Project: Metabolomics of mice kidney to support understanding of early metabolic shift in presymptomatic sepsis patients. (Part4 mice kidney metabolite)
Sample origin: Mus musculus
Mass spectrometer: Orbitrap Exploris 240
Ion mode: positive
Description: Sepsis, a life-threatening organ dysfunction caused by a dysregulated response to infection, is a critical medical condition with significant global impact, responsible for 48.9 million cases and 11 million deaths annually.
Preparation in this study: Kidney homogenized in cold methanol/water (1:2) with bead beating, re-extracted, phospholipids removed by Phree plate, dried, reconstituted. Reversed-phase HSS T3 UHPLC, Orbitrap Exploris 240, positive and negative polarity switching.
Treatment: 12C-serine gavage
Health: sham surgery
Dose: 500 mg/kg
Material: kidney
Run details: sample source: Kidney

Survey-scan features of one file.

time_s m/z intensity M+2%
352 597.373 8.5e5 -
352 607.330 4.1e5 -
352 500.233 3.8e5 -
352 478.251 3.4e5 -
352 572.259 3.3e5 -
352 429.555 3.2e5 -
352 523.257 3.0e5 -
352 643.828 2.9e5 -
352 501.315 2.5e5 -
352 373.244 2.4e5 -
352 583.685 2.2e5 -
352 104.071 2.2e5 -
352 241.095 2.1e5 -
352 336.208 1.8e5 -
352 87.044 8.1e5 -
352 185.128 6.0e5 -
352 274.176 4.5e5 -
352 423.235 4.3e5 -
352 101.023 4.2e5 -
352 458.309 4.2e5 -
352 133.049 4.0e5 -
352 155.031 3.9e5 -
352 303.064 2.2e5 -
352 416.287 1.9e5 -
352 642.044 1.9e5 -
352 296.158 1.9e5 -
353 304.186 1.1e6 -
353 290.171 8.9e5 -
353 312.153 7.9e5 -
353 300.217 6.7e5 -
353 398.572 3.1e5 -
353 599.831 2.8e5 -
353 389.239 2.1e5 -
353 597.856 1.8e5 -
354 255.132 1.4e6 -
354 215.139 9.6e5 -
354 326.169 9.4e5 -
354 256.850 6.9e5 -
354 502.299 4.8e5 -
354 692.373 4.0e5 -
